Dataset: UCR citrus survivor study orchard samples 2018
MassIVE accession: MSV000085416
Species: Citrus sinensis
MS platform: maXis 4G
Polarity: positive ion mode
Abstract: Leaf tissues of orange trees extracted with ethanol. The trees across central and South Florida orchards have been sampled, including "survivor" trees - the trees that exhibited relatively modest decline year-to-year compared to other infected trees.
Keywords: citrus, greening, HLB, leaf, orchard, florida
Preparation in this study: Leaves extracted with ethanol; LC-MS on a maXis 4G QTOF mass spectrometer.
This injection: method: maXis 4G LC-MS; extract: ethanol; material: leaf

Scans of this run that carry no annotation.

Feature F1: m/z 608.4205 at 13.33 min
| m/z | rel. int. |
|---|---|
| 95.0863 | 3 |
| 123.0430 | 5 |
| 123.1171 | 4 |
| 139.0757 | 3 |
| 179.0687 | 5 |
| 197.0872 | 4 |
| 198.0824 | 3 |
| 239.1255 | 3 |
| 285.2276 | 3 |
| 303.0839 | 2 |
| 311.1476 | 3 |
| 313.2728 | 5 |
| 349.1391 | 9 |
| 487.2143 | 3 |
| 535.2569 | 3 |
| 549.2229 | 3 |
| 564.2981 | 3 |
| 579.2606 | 3 |
| 588.4419 | 3 |
| 601.1240 | 3 |
| 605.4066 | 3 |
| 605.4703 | 5 |
| 605.8962 | 3 |
| 606.2928 | 2 |
| 606.4722 | 4 |
| 606.5269 | 3 |
| 606.6210 | 3 |
| 608.4211 | 100 |

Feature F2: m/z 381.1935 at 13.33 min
| m/z | rel. int. |
|---|---|
| 80.9458 | 8 |
| 111.1133 | 7 |
| 123.0425 | 12 |
| 135.0838 | 10 |
| 142.0685 | 10 |
| 155.0913 | 8 |
| 175.1530 | 10 |
| 197.0743 | 16 |
| 203.0293 | 19 |
| 215.0349 | 12 |
| 215.0657 | 14 |
| 217.0478 | 11 |
| 223.0604 | 9 |
| 235.0430 | 8 |
| 257.0829 | 64 |
| 258.0844 | 8 |
| 263.1669 | 11 |
| 271.0972 | 60 |
| 273.2441 | 8 |
| 303.1548 | 10 |
| 313.1436 | 100 |
| 314.1430 | 19 |
| 315.1523 | 8 |
| 317.1741 | 10 |
| 339.1662 | 12 |
| 361.1525 | 10 |
| 379.1744 | 18 |
| 379.3112 | 9 |

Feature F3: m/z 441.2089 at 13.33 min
| m/z | rel. int. |
|---|---|
| 83.0860 | 14 |
| 99.0030 | 15 |
| 115.0786 | 16 |
| 116.0693 | 25 |
| 121.0626 | 16 |
| 123.0406 | 47 |
| 137.0571 | 23 |
| 158.9583 | 19 |
| 179.0640 | 29 |
| 181.0810 | 25 |
| 195.0988 | 18 |
| 197.0755 | 19 |
| 209.0747 | 22 |
| 211.0942 | 19 |
| 249.1064 | 15 |
| 251.1237 | 22 |
| 253.1053 | 15 |
| 255.1226 | 19 |
| 277.1341 | 20 |
| 295.1533 | 17 |
| 305.1331 | 17 |
| 353.2104 | 16 |
| 365.1583 | 23 |
| 382.1793 | 15 |
| 439.1564 | 21 |
| 439.1939 | 43 |
| 439.2298 | 58 |
| 441.2123 | 100 |

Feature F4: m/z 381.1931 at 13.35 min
| m/z | rel. int. |
|---|---|
| 121.0618 | 15 |
| 123.0398 | 16 |
| 137.0573 | 8 |
| 151.0367 | 8 |
| 152.0764 | 10 |
| 167.1990 | 10 |
| 174.9841 | 10 |
| 179.0639 | 8 |
| 193.1200 | 9 |
| 209.0809 | 20 |
| 209.1093 | 10 |
| 210.0764 | 8 |
| 229.0826 | 16 |
| 239.0663 | 12 |
| 245.0823 | 9 |
| 254.1433 | 9 |
| 257.0851 | 15 |
| 271.0888 | 14 |
| 297.2187 | 9 |
| 312.7069 | 8 |
| 313.1434 | 88 |
| 314.1486 | 22 |
| 326.1527 | 10 |
| 336.2235 | 11 |
| 340.3570 | 9 |
| 379.1722 | 34 |
| 379.2213 | 21 |
| 381.1881 | 100 |

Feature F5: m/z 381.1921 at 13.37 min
| m/z | rel. int. |
|---|---|
| 82.9441 | 9 |
| 99.0813 | 9 |
| 137.0621 | 10 |
| 139.0359 | 9 |
| 145.9860 | 8 |
| 179.1110 | 8 |
| 180.1084 | 10 |
| 191.1813 | 9 |
| 209.0841 | 27 |
| 210.0952 | 9 |
| 211.0888 | 8 |
| 223.0944 | 12 |
| 236.1431 | 9 |
| 250.9569 | 10 |
| 251.1255 | 14 |
| 255.0737 | 11 |
| 257.0770 | 14 |
| 271.0967 | 43 |
| 293.1435 | 9 |
| 295.1030 | 12 |
| 295.1563 | 14 |
| 313.1376 | 100 |
| 314.1470 | 21 |
| 315.1492 | 9 |
| 340.9669 | 8 |
| 370.2319 | 8 |
| 379.1720 | 58 |
| 381.1954 | 82 |

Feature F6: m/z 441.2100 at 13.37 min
| m/z | rel. int. |
|---|---|
| 97.1000 | 49 |
| 121.0675 | 14 |
| 123.0399 | 35 |
| 124.0473 | 13 |
| 137.0564 | 18 |
| 138.0526 | 14 |
| 181.0794 | 17 |
| 182.8460 | 14 |
| 192.1138 | 12 |
| 193.0830 | 20 |
| 197.0761 | 16 |
| 209.0634 | 13 |
| 211.0947 | 26 |
| 232.1111 | 13 |
| 237.1089 | 26 |
| 253.1056 | 14 |
| 255.1168 | 14 |
| 281.1430 | 14 |
| 292.0623 | 14 |
| 295.1469 | 15 |
| 311.1464 | 28 |
| 323.1285 | 12 |
| 351.1721 | 22 |
| 376.9801 | 15 |
| 408.3769 | 13 |
| 439.1825 | 35 |
| 439.2314 | 80 |
| 441.2106 | 100 |

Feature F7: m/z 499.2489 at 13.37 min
| m/z | rel. int. |
|---|---|
| 97.0617 | 11 |
| 101.0634 | 14 |
| 111.0789 | 13 |
| 121.0597 | 12 |
| 123.0406 | 31 |
| 181.0826 | 34 |
| 195.1747 | 11 |
| 209.0772 | 14 |
| 225.1147 | 16 |
| 235.0867 | 18 |
| 235.1343 | 26 |
| 237.1048 | 21 |
| 239.0893 | 19 |
| 251.1283 | 28 |
| 253.1072 | 17 |
| 271.1143 | 12 |
| 286.0641 | 12 |
| 295.1530 | 14 |
| 298.1281 | 11 |
| 327.1395 | 12 |
| 348.0987 | 12 |
| 369.1930 | 13 |
| 411.2417 | 11 |
| 441.2065 | 13 |
| 480.4553 | 13 |
| 496.2778 | 16 |
| 497.2433 | 43 |
| 499.2491 | 100 |

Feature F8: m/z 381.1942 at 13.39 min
| m/z | rel. int. |
|---|---|
| 121.0640 | 9 |
| 133.1047 | 9 |
| 137.0587 | 9 |
| 151.0374 | 12 |
| 179.0706 | 8 |
| 183.0981 | 8 |
| 193.0809 | 21 |
| 207.1298 | 8 |
| 209.0770 | 47 |
| 215.0320 | 12 |
| 223.0918 | 11 |
| 245.0813 | 17 |
| 257.0795 | 51 |
| 259.1278 | 10 |
| 271.0985 | 11 |
| 286.1080 | 9 |
| 291.1906 | 9 |
| 309.1359 | 10 |
| 313.1421 | 100 |
| 314.1273 | 9 |
| 314.1555 | 16 |
| 367.0791 | 10 |
| 378.1823 | 8 |
| 379.1337 | 14 |
| 379.1762 | 47 |
| 379.2143 | 33 |
| 379.2501 | 15 |
| 381.1898 | 90 |

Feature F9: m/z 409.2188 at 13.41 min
| m/z | rel. int. |
|---|---|
| 109.0611 | 29 |
| 109.0988 | 27 |
| 114.0422 | 27 |
| 121.9547 | 24 |
| 123.0385 | 67 |
| 124.0472 | 24 |
| 134.0974 | 24 |
| 149.0586 | 27 |
| 153.0484 | 23 |
| 178.0598 | 24 |
| 179.1050 | 59 |
| 195.0568 | 24 |
| 217.1716 | 29 |
| 223.0570 | 26 |
| 223.0981 | 27 |
| 251.0921 | 24 |
| 251.1309 | 28 |
| 267.1566 | 23 |
| 281.1096 | 26 |
| 291.1528 | 33 |
| 333.2200 | 23 |
| 351.1472 | 24 |
| 361.2388 | 24 |
| 381.0691 | 29 |
| 407.2065 | 51 |
| 407.2401 | 100 |
| 407.2900 | 31 |
| 409.2156 | 100 |

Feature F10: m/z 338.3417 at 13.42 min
| m/z | rel. int. |
|---|---|
| 83.0853 | 13 |
| 95.0858 | 26 |
| 111.0848 | 12 |
| 114.0931 | 19 |
| 123.0387 | 13 |
| 125.0190 | 16 |
| 135.1149 | 9 |
| 137.0538 | 9 |
| 163.0733 | 11 |
| 198.0832 | 12 |
| 209.0884 | 10 |
| 211.1039 | 11 |
| 223.1030 | 12 |
| 223.2056 | 9 |
| 233.2103 | 10 |
| 240.2370 | 9 |
| 260.0943 | 9 |
| 276.2693 | 9 |
| 279.1241 | 16 |
| 283.1141 | 9 |
| 291.1572 | 14 |
| 295.1111 | 12 |
| 303.3053 | 21 |
| 319.3100 | 9 |
| 321.3141 | 20 |
| 322.3123 | 9 |
| 336.2151 | 10 |
| 338.3437 | 100 |

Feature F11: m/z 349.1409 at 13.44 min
| m/z | rel. int. |
|---|---|
| 99.0772 | 7 |
| 123.0404 | 14 |
| 165.0596 | 5 |
| 177.0917 | 7 |
| 178.9930 | 6 |
| 181.0635 | 7 |
| 191.0654 | 13 |
| 193.0859 | 13 |
| 194.0894 | 5 |
| 195.1074 | 6 |
| 213.1062 | 5 |
| 221.0756 | 5 |
| 233.1152 | 5 |
| 235.0921 | 10 |
| 237.1177 | 5 |
| 237.1508 | 5 |
| 263.1296 | 5 |
| 278.0154 | 5 |
| 289.1401 | 9 |
| 291.2185 | 5 |
| 300.2978 | 5 |
| 303.6814 | 6 |
| 305.1379 | 6 |
| 314.2349 | 5 |
| 321.1218 | 5 |
| 330.1757 | 5 |
| 347.1822 | 9 |
| 349.1435 | 100 |

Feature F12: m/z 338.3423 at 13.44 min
| m/z | rel. int. |
|---|---|
| 81.0296 | 13 |
| 83.0446 | 10 |
| 83.0854 | 18 |
| 85.1005 | 12 |
| 95.0846 | 9 |
| 100.0760 | 21 |
| 111.1132 | 10 |
| 114.0952 | 12 |
| 125.0232 | 11 |
| 135.1116 | 10 |
| 137.1036 | 8 |
| 152.9990 | 15 |
| 156.1324 | 18 |
| 165.0876 | 12 |
| 198.1893 | 8 |
| 208.2148 | 16 |
| 209.0767 | 18 |
| 211.0912 | 9 |
| 236.1563 | 10 |
| 237.1102 | 17 |
| 249.1506 | 15 |
| 263.1802 | 12 |
| 279.1160 | 14 |
| 292.1503 | 9 |
| 321.3096 | 19 |
| 336.1865 | 13 |
| 336.2307 | 23 |
| 338.3441 | 100 |

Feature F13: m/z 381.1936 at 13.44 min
| m/z | rel. int. |
|---|---|
| 80.9475 | 22 |
| 123.0371 | 17 |
| 137.0569 | 22 |
| 179.0675 | 27 |
| 193.0811 | 23 |
| 209.0767 | 48 |
| 228.0350 | 15 |
| 229.0844 | 16 |
| 233.0838 | 23 |
| 237.1151 | 20 |
| 257.0809 | 20 |
| 265.0999 | 12 |
| 269.1470 | 11 |
| 271.0706 | 17 |
| 271.0974 | 16 |
| 295.0438 | 12 |
| 313.1425 | 100 |
| 314.1436 | 23 |
| 319.2253 | 13 |
| 321.1634 | 17 |
| 323.1502 | 20 |
| 334.1736 | 14 |
| 379.1690 | 19 |
| 379.2066 | 25 |
| 379.2457 | 11 |
| 379.2796 | 17 |
| 379.3057 | 15 |
| 381.1915 | 88 |

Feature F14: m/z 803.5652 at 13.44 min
| m/z | rel. int. |
|---|---|
| 95.0830 | 13 |
| 125.1328 | 10 |
| 191.1057 | 14 |
| 232.1480 | 9 |
| 242.1160 | 9 |
| 263.2031 | 9 |
| 267.0047 | 11 |
| 268.2807 | 11 |
| 305.2121 | 9 |
| 319.1270 | 9 |
| 421.2813 | 9 |
| 500.2528 | 10 |
| 519.2855 | 17 |
| 520.2905 | 9 |
| 525.3418 | 10 |
| 577.2835 | 10 |
| 632.1759 | 10 |
| 724.9298 | 10 |
| 781.6086 | 10 |
| 799.4771 | 17 |
| 800.4384 | 10 |
| 800.7261 | 17 |
| 801.4352 | 17 |
| 801.5090 | 12 |
| 801.5522 | 14 |
| 801.6166 | 14 |
| 801.6499 | 12 |
| 803.5696 | 100 |

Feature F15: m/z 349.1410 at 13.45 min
| m/z | rel. int. |
|---|---|
| 85.1048 | 3 |
| 95.0833 | 3 |
| 123.0469 | 3 |
| 123.0859 | 3 |
| 123.1178 | 3 |
| 137.0953 | 3 |
| 147.0092 | 4 |
| 148.0298 | 3 |
| 161.0879 | 3 |
| 170.0898 | 3 |
| 179.1292 | 3 |
| 193.0772 | 3 |
| 195.0673 | 4 |
| 195.0959 | 3 |
| 225.1816 | 3 |
| 232.0947 | 3 |
| 233.1187 | 3 |
| 235.1257 | 4 |
| 245.0778 | 3 |
| 263.1602 | 3 |
| 271.0905 | 4 |
| 277.1387 | 6 |
| 291.1497 | 5 |
| 293.1333 | 4 |
| 305.1284 | 3 |
| 311.0493 | 3 |
| 347.1651 | 5 |
| 349.1420 | 100 |

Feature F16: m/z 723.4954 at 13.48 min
| m/z | rel. int. |
|---|---|
| 121.0973 | 15 |
| 135.0770 | 8 |
| 148.9966 | 24 |
| 151.1498 | 8 |
| 155.0119 | 12 |
| 185.0474 | 8 |
| 261.2255 | 12 |
| 311.1503 | 10 |
| 351.1687 | 9 |
| 463.2320 | 11 |
| 473.2588 | 8 |
| 539.4517 | 8 |
| 595.4753 | 93 |
| 596.4758 | 32 |
| 597.4802 | 26 |
| 598.4995 | 9 |
| 599.4984 | 21 |
| 601.5117 | 10 |
| 685.4244 | 35 |
| 686.4359 | 16 |
| 709.5651 | 9 |
| 719.5090 | 18 |
| 720.0104 | 28 |
| 720.5080 | 30 |
| 721.3555 | 17 |
| 721.4786 | 78 |
| 721.8066 | 14 |
| 723.4995 | 100 |

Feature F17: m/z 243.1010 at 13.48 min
| m/z | rel. int. |
|---|---|
| 75.9442 | 9 |
| 81.0689 | 12 |
| 115.9667 | 9 |
| 126.9662 | 27 |
| 131.0454 | 14 |
| 132.0505 | 14 |
| 133.0654 | 8 |
| 135.9773 | 9 |
| 137.9889 | 8 |
| 152.0604 | 7 |
| 155.0899 | 9 |
| 161.9722 | 18 |
| 173.0590 | 19 |
| 175.0420 | 24 |
| 177.0517 | 9 |
| 179.9793 | 17 |
| 185.0856 | 11 |
| 188.0725 | 8 |
| 189.0544 | 68 |
| 201.0442 | 7 |
| 213.0511 | 16 |
| 214.0589 | 7 |
| 226.2130 | 8 |
| 227.0822 | 9 |
| 228.2322 | 9 |
| 230.8723 | 7 |
| 231.8887 | 9 |
| 243.1029 | 100 |

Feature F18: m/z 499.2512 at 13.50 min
| m/z | rel. int. |
|---|---|
| 94.0381 | 22 |
| 109.0970 | 22 |
| 115.0739 | 22 |
| 122.0376 | 17 |
| 123.0402 | 82 |
| 137.0573 | 41 |
| 164.0744 | 17 |
| 165.0597 | 19 |
| 179.1042 | 30 |
| 181.0813 | 17 |
| 195.0997 | 39 |
| 220.1136 | 22 |
| 238.1084 | 16 |
| 251.0802 | 27 |
| 251.1240 | 22 |
| 257.0734 | 18 |
| 295.1715 | 23 |
| 313.1652 | 18 |
| 319.1319 | 18 |
| 319.1808 | 17 |
| 329.1557 | 17 |
| 336.8108 | 17 |
| 367.1681 | 22 |
| 369.1854 | 41 |
| 496.8329 | 22 |
| 497.2656 | 100 |
| 497.3417 | 21 |
| 499.2555 | 70 |

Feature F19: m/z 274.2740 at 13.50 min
| m/z | rel. int. |
|---|---|
| 82.9436 | 6 |
| 88.0761 | 7 |
| 107.9662 | 5 |
| 124.0867 | 3 |
| 126.9722 | 5 |
| 174.0843 | 3 |
| 176.0966 | 5 |
| 186.8906 | 7 |
| 198.0871 | 5 |
| 200.0713 | 5 |
| 201.0044 | 7 |
| 202.0878 | 11 |
| 203.1003 | 6 |
| 228.0381 | 7 |
| 230.9765 | 5 |
| 231.1252 | 7 |
| 233.1098 | 6 |
| 251.8609 | 5 |
| 255.0723 | 6 |
| 256.1307 | 10 |
| 257.0443 | 3 |
| 264.0222 | 4 |
| 274.2755 | 100 |

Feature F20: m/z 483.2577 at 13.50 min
| m/z | rel. int. |
|---|---|
| 122.0709 | 17 |
| 123.0404 | 60 |
| 137.0585 | 35 |
| 141.0241 | 18 |
| 152.9383 | 15 |
| 164.0791 | 27 |
| 181.0367 | 18 |
| 193.0844 | 20 |
| 195.1019 | 16 |
| 197.0781 | 28 |
| 207.1014 | 20 |
| 219.1349 | 15 |
| 281.1268 | 17 |
| 309.1668 | 21 |
| 345.2460 | 21 |
| 346.4091 | 17 |
| 351.1756 | 32 |
| 356.1694 | 16 |
| 364.1198 | 18 |
| 395.1499 | 16 |
| 411.9230 | 16 |
| 423.2401 | 17 |
| 441.1003 | 18 |
| 480.2222 | 21 |
| 481.2245 | 100 |
| 481.2583 | 78 |
| 481.6554 | 16 |
| 483.2630 | 66 |

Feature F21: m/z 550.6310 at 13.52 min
| m/z | rel. int. |
|---|---|
| 77.9732 | 4 |
| 83.0869 | 4 |
| 85.1000 | 5 |
| 137.0553 | 6 |
| 163.0762 | 5 |
| 175.9934 | 4 |
| 181.0892 | 6 |
| 193.0867 | 11 |
| 197.1198 | 4 |
| 218.1261 | 4 |
| 273.0717 | 4 |
| 278.2826 | 4 |
| 283.1112 | 5 |
| 285.1684 | 4 |
| 291.1198 | 7 |
| 296.3249 | 8 |
| 298.3466 | 12 |
| 352.1759 | 5 |
| 367.1867 | 6 |
| 381.1923 | 6 |
| 399.9421 | 5 |
| 421.3048 | 4 |
| 425.1849 | 4 |
| 492.3117 | 4 |
| 494.2626 | 5 |
| 512.3888 | 4 |
| 548.6106 | 5 |
| 550.6301 | 100 |

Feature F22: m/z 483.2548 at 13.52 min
| m/z | rel. int. |
|---|---|
| 137.0552 | 59 |
| 153.0537 | 25 |
| 164.0943 | 17 |
| 165.0858 | 17 |
| 180.0738 | 18 |
| 192.1094 | 18 |
| 193.0784 | 41 |
| 195.0613 | 34 |
| 197.0768 | 19 |
| 208.1398 | 20 |
| 217.0483 | 20 |
| 222.1235 | 24 |
| 235.1317 | 26 |
| 237.1133 | 40 |
| 250.1194 | 17 |
| 251.1255 | 23 |
| 255.1245 | 33 |
| 277.1401 | 20 |
| 279.1281 | 18 |
| 313.1330 | 20 |
| 323.1494 | 29 |
| 339.2881 | 20 |
| 366.2254 | 17 |
| 408.2190 | 17 |
| 440.3020 | 18 |
| 481.1608 | 18 |
| 481.2398 | 100 |
| 481.3686 | 18 |

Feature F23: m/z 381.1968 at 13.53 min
| m/z | rel. int. |
|---|---|
| 121.0612 | 12 |
| 121.0997 | 12 |
| 133.0724 | 11 |
| 164.0764 | 17 |
| 165.0567 | 15 |
| 167.0831 | 12 |
| 173.0579 | 21 |
| 177.0179 | 13 |
| 178.0894 | 13 |
| 193.0802 | 24 |
| 200.0077 | 12 |
| 203.0324 | 15 |
| 209.0781 | 21 |
| 215.0310 | 14 |
| 237.1098 | 18 |
| 253.1086 | 12 |
| 257.0766 | 30 |
| 271.0982 | 46 |
| 273.1475 | 13 |
| 297.0930 | 12 |
| 307.1496 | 16 |
| 313.1442 | 100 |
| 314.1607 | 20 |
| 323.1403 | 14 |
| 379.1696 | 26 |
| 379.2193 | 21 |
| 379.2476 | 12 |
| 381.1959 | 48 |

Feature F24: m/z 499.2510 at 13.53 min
| m/z | rel. int. |
|---|---|
| 115.9762 | 14 |
| 123.0391 | 36 |
| 137.0557 | 24 |
| 138.0630 | 20 |
| 140.0447 | 14 |
| 179.1069 | 17 |
| 183.0649 | 19 |
| 195.0986 | 28 |
| 221.1118 | 16 |
| 235.0426 | 14 |
| 237.1037 | 14 |
| 245.1095 | 15 |
| 251.1248 | 16 |
| 259.0972 | 14 |
| 267.1199 | 22 |
| 300.3013 | 16 |
| 309.1267 | 19 |
| 310.0815 | 20 |
| 326.1164 | 16 |
| 370.3430 | 15 |
| 371.2035 | 19 |
| 401.1838 | 14 |
| 433.0941 | 19 |
| 437.4896 | 16 |
| 441.1252 | 16 |
| 459.1434 | 15 |
| 497.2341 | 100 |
| 499.2511 | 92 |

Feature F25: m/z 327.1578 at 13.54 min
| m/z | rel. int. |
|---|---|
| 137.0594 | 3 |
| 155.0788 | 2 |
| 179.0680 | 4 |
| 183.0795 | 5 |
| 185.0563 | 3 |
| 203.0341 | 3 |
| 211.0747 | 6 |
| 213.0560 | 3 |
| 217.0461 | 3 |
| 225.0851 | 3 |
| 227.0683 | 6 |
| 229.0523 | 4 |
| 239.0705 | 16 |
| 241.0477 | 4 |
| 241.0840 | 3 |
| 253.0959 | 2 |
| 255.0648 | 7 |
| 259.0973 | 8 |
| 271.0973 | 17 |
| 272.0982 | 2 |
| 285.1094 | 9 |
| 286.1142 | 6 |
| 297.1135 | 10 |
| 298.1124 | 3 |
| 311.1247 | 4 |
| 325.1625 | 4 |
| 325.1913 | 3 |
| 327.1601 | 100 |

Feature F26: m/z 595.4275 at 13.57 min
| m/z | rel. int. |
|---|---|
| 123.0406 | 10 |
| 229.0882 | 3 |
| 246.9485 | 4 |
| 256.2047 | 4 |
| 266.1118 | 4 |
| 275.0634 | 4 |
| 288.0642 | 4 |
| 295.1176 | 6 |
| 297.1523 | 4 |
| 310.3075 | 9 |
| 327.1342 | 3 |
| 335.1394 | 6 |
| 433.1868 | 5 |
| 436.2463 | 4 |
| 461.2407 | 4 |
| 463.2241 | 4 |
| 487.4150 | 3 |
| 508.0986 | 4 |
| 533.2626 | 9 |
| 534.2634 | 8 |
| 552.5449 | 4 |
| 592.2589 | 5 |
| 592.2966 | 6 |
| 593.2792 | 37 |
| 593.3459 | 5 |
| 593.4096 | 3 |
| 593.5974 | 9 |
| 595.4285 | 100 |

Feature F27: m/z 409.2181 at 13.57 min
| m/z | rel. int. |
|---|---|
| 97.0627 | 14 |
| 115.1100 | 14 |
| 123.0397 | 26 |
| 137.0603 | 17 |
| 138.0658 | 20 |
| 157.0343 | 14 |
| 179.0678 | 21 |
| 179.1038 | 14 |
| 193.0832 | 19 |
| 197.0755 | 15 |
| 207.1307 | 17 |
| 223.0865 | 26 |
| 236.0963 | 14 |
| 237.1090 | 16 |
| 249.1478 | 14 |
| 321.1675 | 16 |
| 335.1848 | 26 |
| 335.2454 | 16 |
| 346.0325 | 16 |
| 349.1594 | 14 |
| 349.2000 | 22 |
| 349.2434 | 14 |
| 367.0003 | 19 |
| 369.1197 | 16 |
| 405.2681 | 18 |
| 407.2022 | 61 |
| 407.2530 | 16 |
| 409.2163 | 100 |

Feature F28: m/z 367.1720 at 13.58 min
| m/z | rel. int. |
|---|---|
| 78.9282 | 19 |
| 123.0402 | 94 |
| 137.0582 | 20 |
| 138.9665 | 19 |
| 149.0606 | 24 |
| 151.1519 | 20 |
| 163.0721 | 19 |
| 165.0459 | 32 |
| 181.0816 | 66 |
| 183.0691 | 29 |
| 189.0930 | 19 |
| 195.0991 | 45 |
| 203.0522 | 38 |
| 234.1169 | 20 |
| 235.1278 | 27 |
| 237.1067 | 44 |
| 253.1044 | 19 |
| 293.1375 | 45 |
| 305.2169 | 21 |
| 307.1367 | 19 |
| 309.1301 | 30 |
| 323.0297 | 18 |
| 325.8922 | 19 |
| 334.2123 | 21 |
| 348.1630 | 27 |
| 365.1855 | 68 |
| 365.2384 | 26 |
| 367.1766 | 100 |

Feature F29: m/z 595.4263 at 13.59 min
| m/z | rel. int. |
|---|---|
| 95.0841 | 18 |
| 137.0963 | 7 |
| 146.9062 | 6 |
| 175.0351 | 8 |
| 177.0860 | 10 |
| 191.0392 | 8 |
| 195.0981 | 12 |
| 223.1335 | 6 |
| 265.1122 | 8 |
| 287.0509 | 17 |
| 310.3109 | 28 |
| 321.1568 | 7 |
| 337.0774 | 8 |
| 338.3404 | 13 |
| 390.9509 | 6 |
| 391.0821 | 7 |
| 401.1783 | 7 |
| 451.7094 | 6 |
| 460.2248 | 17 |
| 474.2404 | 11 |
| 492.3783 | 8 |
| 533.2712 | 7 |
| 584.4431 | 7 |
| 593.2797 | 45 |
| 593.3990 | 8 |
| 593.4624 | 10 |
| 593.6097 | 9 |
| 595.4302 | 100 |

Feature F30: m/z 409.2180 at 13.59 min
| m/z | rel. int. |
|---|---|
| 90.9773 | 8 |
| 95.0472 | 19 |
| 115.9683 | 18 |
| 123.0402 | 15 |
| 124.1204 | 10 |
| 138.0253 | 9 |
| 151.0766 | 9 |
| 153.0531 | 16 |
| 163.0048 | 10 |
| 185.0674 | 12 |
| 193.0827 | 11 |
| 221.0816 | 11 |
| 221.1206 | 18 |
| 223.0934 | 9 |
| 233.1963 | 12 |
| 237.0904 | 16 |
| 237.1114 | 27 |
| 249.0917 | 9 |
| 277.1355 | 9 |
| 305.1363 | 10 |
| 311.1460 | 9 |
| 319.2608 | 8 |
| 346.2242 | 10 |
| 404.0003 | 9 |
| 407.1972 | 24 |
| 407.2435 | 24 |
| 407.3541 | 10 |
| 409.2196 | 100 |

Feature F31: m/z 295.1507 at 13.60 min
| m/z | rel. int. |
|---|---|
| 83.0842 | 23 |
| 103.0600 | 21 |
| 105.0429 | 19 |
| 107.9645 | 21 |
| 119.9522 | 24 |
| 123.0412 | 63 |
| 163.0716 | 22 |
| 165.0860 | 23 |
| 177.0881 | 58 |
| 179.0698 | 26 |
| 179.1026 | 38 |
| 195.0977 | 52 |
| 196.1001 | 24 |
| 218.0126 | 22 |
| 226.9557 | 19 |
| 235.1309 | 19 |
| 236.0390 | 22 |
| 237.1066 | 100 |
| 247.9699 | 24 |
| 252.0741 | 28 |
| 253.9798 | 24 |
| 257.2670 | 18 |
| 257.8928 | 21 |
| 266.0873 | 23 |
| 292.0008 | 30 |
| 292.3665 | 19 |
| 293.1355 | 68 |
| 293.1747 | 59 |

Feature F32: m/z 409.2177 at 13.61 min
| m/z | rel. int. |
|---|---|
| 95.0423 | 13 |
| 123.0461 | 22 |
| 177.0852 | 37 |
| 179.0691 | 14 |
| 179.1024 | 12 |
| 182.9055 | 10 |
| 186.9767 | 11 |
| 219.0983 | 12 |
| 224.0674 | 11 |
| 232.9336 | 12 |
| 235.0946 | 23 |
| 255.1181 | 21 |
| 265.1227 | 12 |
| 275.1149 | 13 |
| 281.0877 | 13 |
| 295.1602 | 14 |
| 306.2479 | 12 |
| 333.2522 | 13 |
| 339.1455 | 25 |
| 348.1290 | 12 |
| 351.1705 | 13 |
| 362.8281 | 18 |
| 371.1696 | 15 |
| 387.1906 | 14 |
| 406.3105 | 17 |
| 407.1990 | 55 |
| 407.2267 | 35 |
| 409.2135 | 100 |

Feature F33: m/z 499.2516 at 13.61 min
| m/z | rel. int. |
|---|---|
| 97.0986 | 13 |
| 123.0415 | 83 |
| 165.0528 | 13 |
| 165.0913 | 18 |
| 179.1029 | 17 |
| 181.0816 | 16 |
| 193.0836 | 13 |
| 197.0788 | 12 |
| 200.9884 | 12 |
| 223.0943 | 21 |
| 227.0692 | 11 |
| 249.1445 | 13 |
| 251.1256 | 17 |
| 253.0986 | 16 |
| 253.1375 | 14 |
| 256.3122 | 16 |
| 272.1273 | 14 |
| 297.1309 | 15 |
| 310.1959 | 13 |
| 352.1856 | 15 |
| 365.0911 | 11 |
| 397.1255 | 14 |
| 411.1380 | 13 |
| 441.2452 | 11 |
| 496.2668 | 13 |
| 497.2382 | 100 |
| 497.2790 | 39 |
| 499.2492 | 56 |

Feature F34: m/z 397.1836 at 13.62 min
| m/z | rel. int. |
|---|---|
| 90.9752 | 7 |
| 91.9785 | 9 |
| 96.0884 | 9 |
| 109.0968 | 10 |
| 135.0417 | 8 |
| 137.0584 | 15 |
| 147.1146 | 18 |
| 166.0511 | 7 |
| 170.1198 | 7 |
| 179.1107 | 12 |
| 181.0832 | 13 |
| 190.1347 | 10 |
| 197.0897 | 8 |
| 199.0536 | 8 |
| 206.0866 | 9 |
| 211.0972 | 8 |
| 224.0932 | 13 |
| 229.9647 | 8 |
| 263.0848 | 9 |
| 273.2560 | 8 |
| 279.1554 | 7 |
| 327.1453 | 9 |
| 335.2542 | 11 |
| 340.1464 | 8 |
| 395.1023 | 11 |
| 395.1748 | 38 |
| 395.2857 | 12 |
| 397.1871 | 100 |

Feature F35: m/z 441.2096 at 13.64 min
| m/z | rel. int. |
|---|---|
| 111.0786 | 14 |
| 116.0698 | 34 |
| 121.0604 | 14 |
| 123.0434 | 49 |
| 123.0810 | 15 |
| 124.0467 | 14 |
| 137.0588 | 22 |
| 179.1025 | 15 |
| 181.0839 | 25 |
| 197.0780 | 42 |
| 203.0648 | 15 |
| 208.0236 | 16 |
| 211.0531 | 24 |
| 219.1036 | 15 |
| 227.0652 | 17 |
| 251.1313 | 29 |
| 253.1392 | 19 |
| 255.1219 | 29 |
| 295.1429 | 17 |
| 309.1277 | 17 |
| 311.2897 | 15 |
| 327.1383 | 19 |
| 371.1744 | 21 |
| 407.8126 | 18 |
| 412.0866 | 17 |
| 439.2033 | 36 |
| 439.2298 | 41 |
| 441.2139 | 100 |

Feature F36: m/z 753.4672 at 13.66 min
| m/z | rel. int. |
|---|---|
| 83.0863 | 9 |
| 99.0807 | 8 |
| 145.1046 | 7 |
| 149.0006 | 11 |
| 179.1061 | 13 |
| 181.0773 | 9 |
| 210.0852 | 11 |
| 213.1109 | 8 |
| 239.0586 | 10 |
| 252.1281 | 8 |
| 293.2084 | 8 |
| 311.1488 | 11 |
| 331.0113 | 7 |
| 336.2561 | 7 |
| 375.2449 | 9 |
| 487.2793 | 7 |
| 517.2233 | 8 |
| 533.4334 | 7 |
| 627.4612 | 55 |
| 628.4708 | 15 |
| 629.4846 | 25 |
| 631.4929 | 8 |
| 717.4582 | 8 |
| 750.1747 | 14 |
| 750.4717 | 9 |
| 750.5140 | 23 |
| 751.5522 | 35 |
| 753.4670 | 100 |

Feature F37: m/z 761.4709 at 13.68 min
| m/z | rel. int. |
|---|---|
| 123.0387 | 11 |
| 133.0975 | 7 |
| 148.9949 | 29 |
| 182.9995 | 5 |
| 183.0434 | 7 |
| 206.1583 | 5 |
| 237.1078 | 6 |
| 245.2394 | 5 |
| 261.2289 | 5 |
| 337.2673 | 7 |
| 339.1773 | 5 |
| 497.8618 | 5 |
| 575.5000 | 6 |
| 617.4547 | 31 |
| 633.4454 | 9 |
| 635.4651 | 21 |
| 637.4539 | 5 |
| 638.4765 | 7 |
| 743.4022 | 5 |
| 743.4628 | 49 |
| 744.4600 | 10 |
| 757.6548 | 6 |
| 758.4686 | 7 |
| 759.3593 | 9 |
| 759.5192 | 7 |
| 759.5958 | 7 |
| 759.6238 | 7 |
| 761.4741 | 100 |

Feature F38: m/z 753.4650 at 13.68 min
| m/z | rel. int. |
|---|---|
| 148.9958 | 9 |
| 177.1273 | 7 |
| 181.0812 | 8 |
| 195.1019 | 9 |
| 197.0742 | 6 |
| 209.0790 | 6 |
| 217.1213 | 7 |
| 223.0976 | 11 |
| 251.1261 | 6 |
| 309.1332 | 6 |
| 337.1671 | 6 |
| 347.0411 | 7 |
| 468.2532 | 7 |
| 589.4949 | 7 |
| 609.4565 | 7 |
| 627.4568 | 44 |
| 628.4583 | 27 |
| 629.4719 | 27 |
| 737.5339 | 8 |
| 749.5211 | 8 |
| 749.6108 | 11 |
| 750.0214 | 6 |
| 750.5068 | 25 |
| 751.4623 | 9 |
| 751.5145 | 15 |
| 751.5553 | 12 |
| 751.6343 | 8 |
| 753.4633 | 100 |

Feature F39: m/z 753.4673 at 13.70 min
| m/z | rel. int. |
|---|---|
| 123.0410 | 5 |
| 148.9983 | 23 |
| 175.1482 | 5 |
| 183.0999 | 4 |
| 229.0930 | 4 |
| 293.2099 | 11 |
| 321.1651 | 5 |
| 373.2404 | 4 |
| 415.2236 | 5 |
| 443.2444 | 5 |
| 456.2355 | 4 |
| 515.3721 | 4 |
| 529.3885 | 4 |
| 609.4538 | 7 |
| 610.4610 | 4 |
| 626.5269 | 4 |
| 627.3428 | 4 |
| 627.4592 | 56 |
| 628.4619 | 25 |
| 629.4763 | 20 |
| 630.4718 | 12 |
| 631.4294 | 4 |
| 735.4658 | 6 |
| 749.4905 | 4 |
| 750.5094 | 24 |
| 751.3432 | 6 |
| 751.5420 | 11 |
| 753.4675 | 100 |

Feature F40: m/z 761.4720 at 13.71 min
| m/z | rel. int. |
|---|---|
| 123.0413 | 6 |
| 135.1174 | 4 |
| 148.9957 | 36 |
| 165.0899 | 4 |
| 201.0533 | 4 |
| 295.1834 | 4 |
| 307.1418 | 5 |
| 464.2236 | 4 |
| 467.2466 | 4 |
| 575.4753 | 4 |
| 576.5060 | 4 |
| 577.5229 | 5 |
| 595.4645 | 5 |
| 617.4538 | 18 |
| 633.4456 | 4 |
| 635.4642 | 32 |
| 636.4677 | 17 |
| 637.4797 | 7 |
| 743.4595 | 40 |
| 744.4656 | 27 |
| 745.4698 | 6 |
| 758.3772 | 4 |
| 758.7498 | 5 |
| 759.3484 | 4 |
| 759.4003 | 5 |
| 759.4438 | 6 |
| 759.5717 | 8 |
| 761.4752 | 100 |

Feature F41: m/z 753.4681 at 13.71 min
| m/z | rel. int. |
|---|---|
| 135.0786 | 5 |
| 140.0486 | 4 |
| 148.9975 | 20 |
| 191.0609 | 4 |
| 209.0461 | 4 |
| 225.0875 | 4 |
| 293.2117 | 9 |
| 315.1935 | 5 |
| 333.2066 | 4 |
| 346.1933 | 5 |
| 347.1505 | 4 |
| 367.1578 | 4 |
| 415.2288 | 8 |
| 507.4164 | 6 |
| 610.4498 | 9 |
| 627.4600 | 82 |
| 628.3992 | 4 |
| 628.4631 | 30 |
| 629.4802 | 26 |
| 630.4835 | 15 |
| 645.4714 | 8 |
| 750.1682 | 9 |
| 750.5150 | 10 |
| 750.6171 | 5 |
| 751.3760 | 6 |
| 751.4462 | 6 |
| 751.5331 | 7 |
| 753.4686 | 100 |

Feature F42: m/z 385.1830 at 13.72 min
| m/z | rel. int. |
|---|---|
| 109.0670 | 14 |
| 116.0711 | 21 |
| 123.0379 | 45 |
| 125.0173 | 32 |
| 133.0979 | 16 |
| 137.0560 | 28 |
| 138.0626 | 28 |
| 165.0525 | 21 |
| 169.0431 | 22 |
| 179.0725 | 18 |
| 185.8769 | 13 |
| 219.1721 | 14 |
| 235.1263 | 27 |
| 255.1214 | 50 |
| 255.1554 | 14 |
| 267.1264 | 17 |
| 269.1081 | 15 |
| 279.1238 | 21 |
| 311.1172 | 15 |
| 325.1840 | 17 |
| 327.1037 | 13 |
| 327.1566 | 24 |
| 333.2574 | 14 |
| 341.0617 | 15 |
| 383.1274 | 14 |
| 383.1702 | 76 |
| 383.2542 | 14 |
| 385.1867 | 100 |

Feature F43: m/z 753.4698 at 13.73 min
| m/z | rel. int. |
|---|---|
| 81.0711 | 8 |
| 109.0964 | 4 |
| 142.0779 | 4 |
| 148.9962 | 23 |
| 177.0874 | 4 |
| 197.0786 | 5 |
| 201.1648 | 4 |
| 275.2025 | 5 |
| 293.2188 | 5 |
| 333.2012 | 6 |
| 337.1617 | 4 |
| 337.2762 | 4 |
| 381.1926 | 4 |
| 411.2016 | 5 |
| 451.2253 | 4 |
| 529.3806 | 4 |
| 533.4083 | 4 |
| 609.4539 | 4 |
| 612.4810 | 5 |
| 627.4572 | 60 |
| 628.4667 | 16 |
| 629.4805 | 24 |
| 667.3346 | 5 |
| 683.4732 | 4 |
| 750.5262 | 14 |
| 750.8271 | 6 |
| 751.6033 | 6 |
| 753.4655 | 100 |

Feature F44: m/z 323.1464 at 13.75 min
| m/z | rel. int. |
|---|---|
| 95.0832 | 5 |
| 123.0431 | 6 |
| 134.0715 | 6 |
| 154.0797 | 8 |
| 165.0675 | 6 |
| 169.0821 | 6 |
| 200.9777 | 7 |
| 203.0361 | 11 |
| 207.0673 | 6 |
| 210.0723 | 6 |
| 213.0557 | 15 |
| 225.0560 | 7 |
| 229.0510 | 9 |
| 239.0696 | 17 |
| 255.0649 | 8 |
| 259.1009 | 8 |
| 261.8913 | 8 |
| 271.0906 | 13 |
| 281.0772 | 28 |
| 281.1069 | 6 |
| 285.1164 | 7 |
| 297.1168 | 10 |
| 299.0917 | 8 |
| 311.1299 | 11 |
| 321.1328 | 11 |
| 321.1721 | 8 |
| 321.2015 | 7 |
| 323.1467 | 100 |

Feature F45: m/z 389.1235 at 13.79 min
| m/z | rel. int. |
|---|---|
| 175.0396 | 7 |
| 225.0559 | 5 |
| 267.0654 | 5 |
| 272.0724 | 5 |
| 285.0746 | 8 |
| 288.0631 | 8 |
| 313.0660 | 15 |
| 315.0478 | 9 |
| 326.2055 | 7 |
| 327.0785 | 5 |
| 327.1650 | 9 |
| 331.0745 | 12 |
| 332.0938 | 7 |
| 332.3033 | 5 |
| 340.1603 | 5 |
| 341.0748 | 9 |
| 342.0683 | 7 |
| 343.0880 | 5 |
| 349.1187 | 8 |
| 349.1492 | 8 |
| 350.1490 | 9 |
| 356.0844 | 23 |
| 357.0993 | 7 |
| 359.0746 | 13 |
| 360.0728 | 8 |
| 374.1112 | 8 |
| 387.2008 | 16 |
| 389.1255 | 100 |

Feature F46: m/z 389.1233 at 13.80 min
| m/z | rel. int. |
|---|---|
| 123.0415 | 6 |
| 137.0591 | 5 |
| 178.9908 | 4 |
| 193.0027 | 4 |
| 197.1026 | 4 |
| 241.0470 | 4 |
| 273.1343 | 3 |
| 286.0344 | 4 |
| 288.0606 | 4 |
| 312.2143 | 4 |
| 313.0692 | 4 |
| 314.0768 | 7 |
| 319.1157 | 4 |
| 326.6985 | 3 |
| 327.1544 | 5 |
| 328.1551 | 6 |
| 329.0978 | 4 |
| 330.0720 | 3 |
| 331.0836 | 24 |
| 332.0854 | 4 |
| 349.1457 | 6 |
| 356.0913 | 9 |
| 357.8304 | 6 |
| 359.0795 | 9 |
| 374.0961 | 12 |
| 387.1941 | 7 |
| 387.2433 | 5 |
| 389.1239 | 100 |

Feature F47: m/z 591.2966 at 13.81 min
| m/z | rel. int. |
|---|---|
| 95.0865 | 16 |
| 123.0376 | 31 |
| 287.0563 | 26 |
| 309.3275 | 14 |
| 310.3051 | 30 |
| 318.2127 | 13 |
| 407.2061 | 15 |
| 432.1879 | 17 |
| 446.2044 | 13 |
| 449.1094 | 18 |
| 460.2266 | 24 |
| 461.2288 | 29 |
| 462.2383 | 16 |
| 473.2334 | 13 |
| 478.2301 | 13 |
| 492.2264 | 17 |
| 511.2419 | 13 |
| 533.2579 | 40 |
| 561.2762 | 15 |
| 561.7832 | 20 |
| 573.4774 | 13 |
| 588.3173 | 22 |
| 588.5463 | 60 |
| 589.2749 | 33 |
| 589.4068 | 14 |
| 589.4392 | 16 |
| 589.5618 | 21 |
| 591.2980 | 100 |

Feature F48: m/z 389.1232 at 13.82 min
| m/z | rel. int. |
|---|---|
| 83.0097 | 5 |
| 123.0399 | 5 |
| 125.0603 | 5 |
| 144.1010 | 6 |
| 179.1136 | 7 |
| 189.0151 | 6 |
| 201.0043 | 6 |
| 221.1165 | 5 |
| 234.0582 | 4 |
| 255.1178 | 4 |
| 261.0695 | 5 |
| 271.0982 | 5 |
| 281.1298 | 5 |
| 289.0664 | 6 |
| 313.0728 | 12 |
| 327.1362 | 8 |
| 328.1527 | 7 |
| 331.0802 | 25 |
| 333.0827 | 6 |
| 341.0659 | 5 |
| 344.0693 | 6 |
| 349.1453 | 11 |
| 356.0858 | 24 |
| 357.0931 | 10 |
| 359.0756 | 25 |
| 373.0924 | 12 |
| 374.1008 | 15 |
| 389.1249 | 100 |

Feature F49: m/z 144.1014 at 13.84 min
| m/z | rel. int. |
|---|---|
| 80.9386 | 4 |
| 97.0996 | 3 |
| 98.0955 | 3 |
| 99.9643 | 3 |
| 102.0749 | 3 |
| 103.9561 | 6 |
| 114.9571 | 15 |
| 115.9623 | 7 |
| 116.9496 | 5 |
| 121.9658 | 78 |
| 124.9654 | 3 |
| 127.0376 | 4 |
| 131.9593 | 8 |
| 144.1020 | 100 |

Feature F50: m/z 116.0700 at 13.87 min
| m/z | rel. int. |
|---|---|
| 76.9327 | 4 |
| 116.0705 | 100 |

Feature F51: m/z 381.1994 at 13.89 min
| m/z | rel. int. |
|---|---|
| 86.0963 | 5 |
| 115.0765 | 5 |
| 121.0609 | 4 |
| 143.0436 | 4 |
| 153.0523 | 5 |
| 173.1025 | 4 |
| 179.1065 | 5 |
| 181.0832 | 5 |
| 209.0817 | 6 |
| 215.0323 | 9 |
| 215.0720 | 6 |
| 217.1175 | 5 |
| 221.0762 | 5 |
| 223.0880 | 4 |
| 245.0839 | 5 |
| 246.0844 | 4 |
| 251.0886 | 6 |
| 251.1259 | 6 |
| 257.0786 | 24 |
| 259.1111 | 4 |
| 271.0931 | 11 |
| 303.1223 | 4 |
| 313.1428 | 100 |
| 314.1444 | 16 |
| 363.2054 | 4 |
| 379.1722 | 12 |
| 379.2080 | 9 |
| 379.2447 | 11 |
